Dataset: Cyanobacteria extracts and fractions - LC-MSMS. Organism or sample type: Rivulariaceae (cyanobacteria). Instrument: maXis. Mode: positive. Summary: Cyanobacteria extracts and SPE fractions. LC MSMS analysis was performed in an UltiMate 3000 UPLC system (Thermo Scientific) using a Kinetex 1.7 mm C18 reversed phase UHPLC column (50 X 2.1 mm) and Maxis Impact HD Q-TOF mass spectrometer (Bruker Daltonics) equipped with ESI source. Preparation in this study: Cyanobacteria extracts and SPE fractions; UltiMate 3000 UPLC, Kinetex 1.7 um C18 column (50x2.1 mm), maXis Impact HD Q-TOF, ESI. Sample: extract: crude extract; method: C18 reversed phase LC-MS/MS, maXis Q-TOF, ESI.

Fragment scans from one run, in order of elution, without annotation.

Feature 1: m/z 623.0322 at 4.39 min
++++ [over 60%] at m/z 540.0038; 623.0320.
+++ [25 to 60%] at m/z 477.9852; 558.0156.
++ [5 to 25%] at m/z 393.9645; 413.9705; 415.9658; 455.9839; 475.9893; 541.0056.

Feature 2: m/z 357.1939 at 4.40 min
++++ [over 60%] at m/z 75.0194.
+++ [25 to 60%] at m/z 357.1921.
++ [5 to 25%] at m/z 76.0232; 135.0890; 139.0855; 149.1061; 257.0979.
+ [up to 5%] at m/z 69.0325; 105.0396; 177.1450.

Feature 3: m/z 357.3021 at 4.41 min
++++ [over 60%] at m/z 357.3018.
+++ [25 to 60%] at m/z 75.0192.
++ [5 to 25%] at m/z 257.0970; 355.3245.
+ [up to 5%] at m/z 79.0182; 83.0532; 121.0742; 243.0795; 273.0906; 275.1114.

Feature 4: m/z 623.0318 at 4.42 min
++++ [over 60%] at m/z 540.0035; 623.0317.
+++ [25 to 60%] at m/z 477.9849.
++ [5 to 25%] at m/z 331.9421; 393.9632; 413.9698; 415.9652; 455.9823; 475.9890; 558.0154.

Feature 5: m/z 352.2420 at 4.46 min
++++ [over 60%] at m/z 123.9774; 334.2307.
+++ [25 to 60%] at m/z 252.2526.
++ [5 to 25%] at m/z 81.0345; 95.0538; 105.9653; 109.0718; 263.1118; 335.2340; 336.2336.

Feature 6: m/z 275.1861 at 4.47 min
++++ [over 60%] at m/z 91.0213; 105.0385; 119.0566.
+++ [25 to 60%] at m/z 93.0365; 117.0409; 131.0580; 133.0745; 145.0762; 147.0900; 275.1846.

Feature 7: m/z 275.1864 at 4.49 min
++++ [over 60%] at m/z 91.0210; 105.0394; 119.0568.
+++ [25 to 60%] at m/z 95.0534; 117.0409; 131.0579; 133.0742; 137.0335; 145.0757.
++ [5 to 25%] at m/z 147.0914.

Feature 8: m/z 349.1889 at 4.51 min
++++ [over 60%] at m/z 349.1884.
++ [5 to 25%] at m/z 263.1109.
+ [up to 5%] at m/z 91.0217; 93.0366; 105.0406; 119.0562; 121.0723; 131.0572; 135.0524; 323.1436.

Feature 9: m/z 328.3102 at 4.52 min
++++ [over 60%] at m/z 137.0334.
++ [5 to 25%] at m/z 81.0356; 107.0553; 111.0139; 121.0722; 135.0902; 138.0371; 139.0851; 149.1063; 313.1361.

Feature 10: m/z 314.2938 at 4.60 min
++++ [over 60%] at m/z 225.0250.
+++ [25 to 60%] at m/z 207.0130.
++ [5 to 25%] at m/z 149.1073; 219.1936; 223.0458; 226.0249; 227.0187; 281.0374; 283.0186; 299.0495.

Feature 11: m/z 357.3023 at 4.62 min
++++ [over 60%] at m/z 357.3022.
+++ [25 to 60%] at m/z 75.0195.
++ [5 to 25%] at m/z 95.0535; 291.1512; 309.1620; 327.1740.
+ [up to 5%] at m/z 93.0384; 121.0720; 135.0911; 355.1776.

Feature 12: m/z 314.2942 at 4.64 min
++++ [over 60%] at m/z 225.0249.
++ [5 to 25%] at m/z 119.0570; 207.0129; 219.1923; 223.0450; 226.0252; 227.0055; 253.0953; 281.0340; 299.0515.

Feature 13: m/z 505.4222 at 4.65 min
++++ [over 60%] at m/z 505.4229.
++ [5 to 25%] at m/z 95.0523; 109.0699; 123.0886; 135.0899; 265.1991; 279.2183; 293.2350; 363.3169; 487.4127.

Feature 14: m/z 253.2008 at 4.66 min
++++ [over 60%] at m/z 95.0532.
+++ [25 to 60%] at m/z 81.0349; 91.0205; 93.0359; 97.0699; 105.0390; 107.0547; 109.0712; 119.0570; 133.0740.

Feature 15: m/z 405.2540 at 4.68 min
++++ [over 60%] at m/z 405.2542.
++ [5 to 25%] at m/z 105.0387; 149.0816; 315.1222; 363.2049; 403.3254.
+ [up to 5%] at m/z 95.0526; 316.1233; 403.2022; 403.2363.

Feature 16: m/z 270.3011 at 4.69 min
++++ [over 60%] at m/z 270.3010.
+++ [25 to 60%] at m/z 186.2002.
+ [up to 5%] at m/z 102.0966; 105.0402; 109.0706; 117.0390; 145.0736; 171.0911; 184.1837; 187.2045.

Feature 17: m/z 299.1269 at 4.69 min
++++ [over 60%] at m/z 282.2655.
+++ [25 to 60%] at m/z 252.2529; 264.2540.
++ [5 to 25%] at m/z 81.0358; 83.0506; 93.0373; 95.0529; 257.1130; 265.2574; 283.2691.

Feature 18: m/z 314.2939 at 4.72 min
++++ [over 60%] at m/z 225.0253.
+++ [25 to 60%] at m/z 109.0696; 121.0719; 135.0902; 149.1067; 247.2291.
++ [5 to 25%] at m/z 95.0534; 133.0737; 207.0116; 226.0243.

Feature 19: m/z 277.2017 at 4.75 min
++++ [over 60%] at m/z 91.0213; 105.0394; 133.0745; 147.0915.
+++ [25 to 60%] at m/z 79.0194; 93.0373; 107.0559; 119.0568; 121.0725; 161.1106.

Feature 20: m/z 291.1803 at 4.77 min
++++ [over 60%] at m/z 249.1693.
+++ [25 to 60%] at m/z 233.1366; 291.1795.
++ [5 to 25%] at m/z 91.0215; 117.0394; 119.0569; 121.0368; 131.0565; 250.1717; 259.1292.

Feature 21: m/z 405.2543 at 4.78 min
++++ [over 60%] at m/z 405.2538.
++ [5 to 25%] at m/z 339.1523; 363.2077; 364.2073; 403.2421.
+ [up to 5%] at m/z 105.0399; 125.0415; 131.0582; 161.0382; 357.1560.

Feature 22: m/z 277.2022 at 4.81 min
++++ [over 60%] at m/z 91.0210; 93.0377; 105.0388.
+++ [25 to 60%] at m/z 79.0194; 107.0547; 119.0563; 131.0589; 133.0738; 145.0753; 147.0908.

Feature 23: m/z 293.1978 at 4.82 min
++++ [over 60%] at m/z 293.1981.
++ [5 to 25%] at m/z 81.0352; 91.0202; 93.0364; 105.0388; 119.0566; 121.0365; 129.0397; 143.0590; 145.0753.

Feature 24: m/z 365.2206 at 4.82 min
++++ [over 60%] at m/z 365.2200.
+++ [25 to 60%] at m/z 107.9812.
++ [5 to 25%] at m/z 81.0359; 163.0154; 163.0496; 229.0576; 247.0703; 249.1677; 325.1574; 343.1700.

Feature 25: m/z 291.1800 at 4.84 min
++++ [over 60%] at m/z 291.1793.
++ [5 to 25%] at m/z 91.0209; 95.0530; 105.0387; 107.0553; 119.0571; 131.0585; 145.0737; 147.0916; 249.1709.

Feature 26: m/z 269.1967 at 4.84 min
++++ [over 60%] at m/z 155.0820.
+++ [25 to 60%] at m/z 141.1012.
++ [5 to 25%] at m/z 81.0356; 93.0369; 95.0534; 113.0299; 121.0726; 123.0881; 156.0852; 223.1876.

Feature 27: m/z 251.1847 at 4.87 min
++++ [over 60%] at m/z 81.0349; 93.0375; 107.0553; 121.0718; 125.0679.
+++ [25 to 60%] at m/z 79.0183; 91.0215; 95.0530; 135.0898; 229.0564.

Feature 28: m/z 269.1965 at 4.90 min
++++ [over 60%] at m/z 125.0676; 155.0826.
+++ [25 to 60%] at m/z 81.0350; 95.0525; 97.0329; 107.0548; 121.0726; 135.0899; 141.1014.
++ [5 to 25%] at m/z 131.0592.

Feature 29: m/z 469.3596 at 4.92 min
++++ [over 60%] at m/z 142.0604; 409.3359.
+++ [25 to 60%] at m/z 114.0618; 469.3588.
++ [5 to 25%] at m/z 143.0635; 410.3396.
+ [up to 5%] at m/z 82.0305; 127.0588.

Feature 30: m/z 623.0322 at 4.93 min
++++ [over 60%] at m/z 540.0040; 623.0316.
+++ [25 to 60%] at m/z 477.9856; 558.0163.
++ [5 to 25%] at m/z 393.9623; 413.9709; 415.9650; 455.9815; 475.9899; 541.0062.

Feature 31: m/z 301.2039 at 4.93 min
++++ [over 60%] at m/z 91.0211; 117.0413; 131.0584; 133.0748; 145.0753; 159.0926.
+++ [25 to 60%] at m/z 105.0390; 119.0568; 129.0424; 143.0594.

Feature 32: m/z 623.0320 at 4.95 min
++++ [over 60%] at m/z 540.0040; 623.0312.
+++ [25 to 60%] at m/z 477.9849; 558.0156.
++ [5 to 25%] at m/z 393.9634; 413.9698; 415.9651; 455.9813; 475.9889; 541.0081.

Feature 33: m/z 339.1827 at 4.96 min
++++ [over 60%] at m/z 339.1809.
+++ [25 to 60%] at m/z 105.0409; 107.0537; 119.0554; 145.0776; 337.2671.
++ [5 to 25%] at m/z 133.0773; 159.0914; 301.2034; 337.2232.

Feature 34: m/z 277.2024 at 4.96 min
++++ [over 60%] at m/z 91.0213; 93.0370; 105.0392; 133.0752.
+++ [25 to 60%] at m/z 81.0354; 95.0534; 107.0547; 119.0574; 131.0575; 147.0919.

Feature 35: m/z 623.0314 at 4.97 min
++++ [over 60%] at m/z 540.0042; 623.0325.
+++ [25 to 60%] at m/z 477.9848; 558.0151.
++ [5 to 25%] at m/z 331.9433; 393.9636; 413.9709; 415.9653; 455.9824; 475.9893.

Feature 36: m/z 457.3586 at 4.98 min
++++ [over 60%] at m/z 397.3347.
+++ [25 to 60%] at m/z 125.0787; 130.0952; 143.0921; 398.3380.
++ [5 to 25%] at m/z 98.0649; 158.0946; 219.1925; 272.2437; 457.3578.

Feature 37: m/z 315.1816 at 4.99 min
++++ [over 60%] at m/z 296.2815.
+++ [25 to 60%] at m/z 91.0221; 105.0402; 117.0410; 131.0579; 143.0591; 157.0775; 169.0752; 225.0275; 266.2700.

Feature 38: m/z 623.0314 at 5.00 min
++++ [over 60%] at m/z 540.0038; 623.0320.
+++ [25 to 60%] at m/z 477.9847.
++ [5 to 25%] at m/z 393.9626; 413.9701; 415.9656; 455.9822; 475.9906; 541.0046; 558.0150.

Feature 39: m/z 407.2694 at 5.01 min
++++ [over 60%] at m/z 407.2701.
++ [5 to 25%] at m/z 153.1142; 365.2206.
+ [up to 5%] at m/z 105.0399; 173.0749; 207.0805; 321.1539; 404.2432; 405.2149; 405.2544.

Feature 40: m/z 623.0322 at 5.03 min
++++ [over 60%] at m/z 540.0043; 623.0319.
+++ [25 to 60%] at m/z 477.9853.
++ [5 to 25%] at m/z 393.9619; 413.9693; 415.9656; 455.9823; 475.9901; 541.0063; 558.0151.

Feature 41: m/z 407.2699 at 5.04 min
++++ [over 60%] at m/z 407.2696.
++ [5 to 25%] at m/z 365.2197; 405.2562.
+ [up to 5%] at m/z 81.0358; 237.1655; 323.1808; 327.2087; 366.2245; 401.1585; 405.1687.

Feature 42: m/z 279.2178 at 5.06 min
++++ [over 60%] at m/z 81.0351; 95.0525.
+++ [25 to 60%] at m/z 67.0182; 79.0197; 91.0224; 93.0365; 105.0386; 109.0706; 119.0560; 121.0720.

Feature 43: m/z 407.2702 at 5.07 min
++++ [over 60%] at m/z 407.2699.
++ [5 to 25%] at m/z 321.1562; 361.1859; 365.2258; 401.1576; 405.1931; 405.2583.
+ [up to 5%] at m/z 105.0365; 237.1693; 341.1962.

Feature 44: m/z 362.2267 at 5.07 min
++++ [over 60%] at m/z 107.9814.
+++ [25 to 60%] at m/z 360.2261.
++ [5 to 25%] at m/z 91.0212; 105.0396; 125.9935; 145.0751; 152.0286; 166.0475; 328.1973; 362.2286.

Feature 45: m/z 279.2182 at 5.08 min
++++ [over 60%] at m/z 81.0350; 95.0533.
+++ [25 to 60%] at m/z 67.0167; 93.0378; 109.0704.
++ [5 to 25%] at m/z 79.0191; 107.0552; 121.0721; 131.0572; 135.0896.

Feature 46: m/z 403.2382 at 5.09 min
++++ [over 60%] at m/z 401.2820; 403.2379.
++ [5 to 25%] at m/z 104.0383; 105.0364; 291.1786; 297.2854; 359.1784; 361.1855; 365.2223; 401.1641.

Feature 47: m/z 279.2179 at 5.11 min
++++ [over 60%] at m/z 81.0352; 95.0530.
++ [5 to 25%] at m/z 67.0171; 79.0193; 93.0372; 105.0387; 107.0549; 109.0703; 121.0722; 131.0587.

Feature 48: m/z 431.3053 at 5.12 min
++++ [over 60%] at m/z 145.0355; 403.2869.
+++ [25 to 60%] at m/z 106.0184; 163.0482; 280.2500.
++ [5 to 25%] at m/z 116.0052; 233.2086; 251.2190; 298.2626; 404.2883.

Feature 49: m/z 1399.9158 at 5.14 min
++++ [over 60%] at m/z 1399.9166.
++ [5 to 25%] at m/z 1397.8909.
+ [up to 5%] at m/z 223.1508; 407.2550; 605.4031; 695.4304; 709.4481; 727.4639; 1395.8829; 1396.8896.

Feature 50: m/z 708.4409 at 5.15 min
++++ [over 60%] at m/z 354.2296.
+++ [25 to 60%] at m/z 242.1588; 355.2336; 411.2083; 708.4385.
++ [5 to 25%] at m/z 195.0904; 214.1617; 257.1720; 337.1556; 467.3161.

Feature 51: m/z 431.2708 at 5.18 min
++++ [over 60%] at m/z 431.2677.
+++ [25 to 60%] at m/z 145.0352.
++ [5 to 25%] at m/z 106.0207; 115.0568; 233.0970; 251.2235; 280.2492; 326.2540; 389.2221; 429.2552.

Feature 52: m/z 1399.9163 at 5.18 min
++++ [over 60%] at m/z 1399.9174.
+ [up to 5%] at m/z 695.4321; 709.4479; 713.4472; 714.4512; 727.4631; 1397.8986.

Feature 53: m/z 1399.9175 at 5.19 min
++++ [over 60%] at m/z 1399.9177.
+ [up to 5%] at m/z 695.4329; 709.4533; 710.4534; 713.4479; 714.4512; 727.4647; 728.4684; 1397.8931.

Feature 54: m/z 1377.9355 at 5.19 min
++++ [over 60%] at m/z 223.1513.
+++ [25 to 60%] at m/z 263.1858; 587.3930; 605.4030; 637.4313; 705.4814.
++ [5 to 25%] at m/z 269.1243; 333.1956; 619.4214; 673.4525.

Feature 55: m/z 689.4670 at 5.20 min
++++ [over 60%] at m/z 223.1514.
+++ [25 to 60%] at m/z 183.1162.
++ [5 to 25%] at m/z 123.0516; 155.0821; 161.1083; 224.1557; 251.1114; 263.1857; 269.1245; 277.1305.

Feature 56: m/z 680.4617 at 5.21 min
++++ [over 60%] at m/z 223.1513.
+++ [25 to 60%] at m/z 183.1167; 263.1872.
++ [5 to 25%] at m/z 107.0546; 151.0861; 155.0815; 163.0886; 251.1119; 373.2648; 677.2594.

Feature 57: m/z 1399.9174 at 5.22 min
++++ [over 60%] at m/z 1399.9167.
+ [up to 5%] at m/z 513.3356; 709.4542; 710.4536; 713.4479; 714.4489; 727.4636; 909.5670; 1397.8912.

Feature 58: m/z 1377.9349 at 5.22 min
++++ [over 60%] at m/z 223.1513; 673.4531.
+++ [25 to 60%] at m/z 263.1866; 587.3952; 605.4072; 655.4434; 674.4581; 705.4796.
++ [5 to 25%] at m/z 391.2411; 637.4321.

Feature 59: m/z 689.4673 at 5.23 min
++++ [over 60%] at m/z 223.1519.
+++ [25 to 60%] at m/z 183.1170; 263.1852.
++ [5 to 25%] at m/z 123.0524; 125.0667; 147.0918; 224.1558; 251.1107; 361.2278; 377.2205.

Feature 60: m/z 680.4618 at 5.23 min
++++ [over 60%] at m/z 223.1516; 361.2233; 409.2850.
+++ [25 to 60%] at m/z 107.0533; 317.1961; 351.1751; 367.2160; 371.2111; 407.2705; 410.2874.
